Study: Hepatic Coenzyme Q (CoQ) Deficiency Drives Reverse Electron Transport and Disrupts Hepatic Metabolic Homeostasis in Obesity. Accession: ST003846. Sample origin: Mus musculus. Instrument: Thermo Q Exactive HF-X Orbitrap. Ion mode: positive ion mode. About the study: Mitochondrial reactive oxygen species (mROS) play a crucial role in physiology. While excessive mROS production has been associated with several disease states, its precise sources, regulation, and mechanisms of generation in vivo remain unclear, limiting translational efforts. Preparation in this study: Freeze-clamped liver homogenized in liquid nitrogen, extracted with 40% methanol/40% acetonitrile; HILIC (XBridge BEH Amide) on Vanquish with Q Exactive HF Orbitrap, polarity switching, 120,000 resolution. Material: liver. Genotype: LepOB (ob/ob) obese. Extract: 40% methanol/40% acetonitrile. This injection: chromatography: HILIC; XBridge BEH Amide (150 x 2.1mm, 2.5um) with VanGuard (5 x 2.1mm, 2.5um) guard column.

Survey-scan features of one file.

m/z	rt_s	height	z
286.918	130	3.3e4	-
426.988	130	3.3e4	-
288.916	130	3.1e4	-
236.916	130	2.2e4	-
386.890	130	2.0e4	-
303.945	130	2.0e4	-
377.849	130	1.8e4	-
265.887	130	1.7e4	-
280.926	130	1.7e4	-
384.977	130	1.7e4	-
502.974	130	1.6e4	-
444.932	130	1.6e4	-
183.033	130	1.5e4	-
259.907	130	1.5e4	-
129.053	130	1.4e4	-
339.971	130	1.4e4	-
145.979	131	3.4e4	-
368.946	131	2.7e4	-
281.952	131	2.0e4	-
172.944	131	1.7e4	-
308.886	131	1.4e4	-
280.202	132	4.1e4	-
162.006	132	3.4e4	-
416.111	134	1.3e5	1
188.176	134	2.3e4	-
202.107	134	2.0e4	-
178.123	135	8.4e4	1
204.951	135	5.5e4	-
202.004	135	3.5e4	-
152.949	135	3.5e4	-
81.045	135	3.0e4	-
216.020	135	2.6e4	-
99.056	135	2.1e4	-
86.061	135	2.0e4	-
95.061	135	1.7e4	-
202.994	135	1.5e4	-
148.982	135	1.5e4	-
277.105	136	1.6e5	1
180.990	136	9.0e4	-
458.095	136	6.7e4	1
262.993	136	6.3e4	-
215.212	136	6.1e4	-
172.040	136	5.1e4	-
316.997	136	5.0e4	-
121.072	136	5.0e4	-
181.001	136	4.6e4	-
184.057	136	4.6e4	-
220.982	136	3.1e4	-
218.007	136	3.1e4	-
326.844	136	2.4e4	-
305.942	136	2.2e4	-
323.014	136	2.1e4	-
242.054	136	2.0e4	-
534.082	136	1.7e4	-
394.213	136	1.5e4	-
399.000	136	1.5e4	-
343.004	136	1.5e4	-
255.075	136	1.4e4	-
159.019	138	1.4e5	-
321.131	138	8.6e4	-
140.013	138	7.8e4	-
324.846	138	6.6e4	-
274.941	138	6.5e4	-
330.227	138	2.7e4	-
227.035	138	2.2e4	-
154.947	138	1.8e4	-
217.046	138	1.8e4	-
394.875	138	1.5e4	-
409.183	138	1.4e4	-
252.079	139	1.2e5	1
276.940	139	6.1e4	-
138.979	139	5.7e4	-
267.968	141	1.1e5	-
322.847	141	5.3e4	-
393.297	141	2.7e4	-
271.964	141	2.1e4	-
162.009	142	1.4e5	-
269.966	142	9.9e4	-
286.943	142	6.6e4	-
210.899	142	5.8e4	-
250.941	142	5.8e4	-
263.985	142	5.0e4	-
252.940	142	5.0e4	-
373.274	142	4.3e4	-
355.263	142	3.7e4	-
397.153	142	2.4e4	-
138.993	142	1.8e4	-
431.277	142	1.8e4	-
171.993	142	1.8e4	-
444.932	142	1.7e4	-
502.974	142	1.6e4	-
120.982	142	1.5e4	-
272.186	142	1.5e4	-
199.949	142	1.4e4	-
233.079	143	1.2e5	-
202.922	143	9.8e4	-
302.974	143	9.3e4	-
237.911	143	8.8e4	-
430.126	143	6.9e4	1
164.007	143	6.2e4	-
296.957	143	6.0e4	-
268.893	143	5.0e4	-
201.027	143	4.5e4	-
255.981	143	4.4e4	-
179.995	143	4.2e4	-
247.004	143	3.5e4	-
192.888	143	2.8e4	-
213.970	143	2.3e4	-
194.886	143	2.2e4	-
280.954	143	2.0e4	-
339.971	143	1.5e4	-
138.968	145	1.6e5	-
162.929	145	5.9e4	-
168.946	145	5.2e4	-
96.958	145	4.7e4	-
297.202	145	4.0e4	-
133.960	145	3.9e4	-
310.904	145	3.6e4	-
226.988	145	3.5e4	-
176.983	145	3.3e4	-
320.918	145	3.0e4	-
162.993	145	2.1e4	-
386.890	145	1.6e4	-
143.036	145	1.4e4	-
137.984	145	1.4e4	-
402.921	145	1.4e4	-
286.918	146	4.2e4	-
288.916	146	3.9e4	-
378.960	146	3.3e4	-
278.908	146	2.0e4	-
280.926	146	1.8e4	-
266.975	146	1.6e4	-
172.944	146	1.6e4	-
377.849	146	1.5e4	-
259.907	146	1.4e4	-
238.063	147	6.9e4	-
240.060	147	1.8e4	-
335.125	149	2.7e4	-
220.888	149	2.6e4	-
299.970	149	1.8e4	-
142.035	150	1.0e5	-
120.081	150	5.3e4	-
238.937	150	4.4e4	-
196.927	150	3.9e4	-
165.139	150	3.2e4	-
105.996	150	2.8e4	-
262.898	150	2.3e4	-
179.064	150	2.3e4	-
278.930	150	1.9e4	-
180.895	150	1.7e4	-
238.854	150	1.5e4	-
194.079	150	1.5e4	-
149.060	150	1.4e4	-
189.053	151	4.6e4	-
188.092	151	2.6e4	-
129.053	151	2.1e4	-
240.934	151	1.8e4	-
154.134	151	1.5e4	-
137.108	152	1.7e5	1
148.043	152	6.0e4	-
97.077	152	3.2e4	-
380.256	152	2.7e4	-
155.950	152	1.8e4	-
254.058	152	1.8e4	-
114.924	152	1.4e4	-
177.014	154	2.3e4	-
180.102	154	1.5e4	-
166.086	154	1.5e4	-
269.101	155	7.0e4	-
129.102	155	6.7e4	-
82.946	155	6.7e4	-
191.023	155	4.8e4	-
269.096	155	3.7e4	-
179.064	155	2.8e4	-
150.113	155	2.3e4	-
196.865	155	2.2e4	-
196.154	155	1.8e4	-
216.890	155	1.7e4	-
449.337	155	1.6e4	-
256.821	155	1.5e4	-
314.779	155	1.3e4	-
156.934	156	4.3e4	-
106.087	156	1.6e4	-
140.904	156	1.6e4	-
231.936	156	1.5e4	-
314.923	156	1.4e4	-
426.677	156	1.3e4	-
152.071	158	7.6e4	-
196.083	158	5.0e4	-
308.762	158	4.8e4	-
310.759	158	3.6e4	-
158.154	158	3.0e4	-
300.126	158	2.6e4	-
138.907	158	2.6e4	-
366.721	158	2.5e4	-
112.051	158	2.5e4	-
198.862	158	2.3e4	-
199.958	158	2.3e4	-
117.114	158	1.7e4	-
158.931	158	1.5e4	-
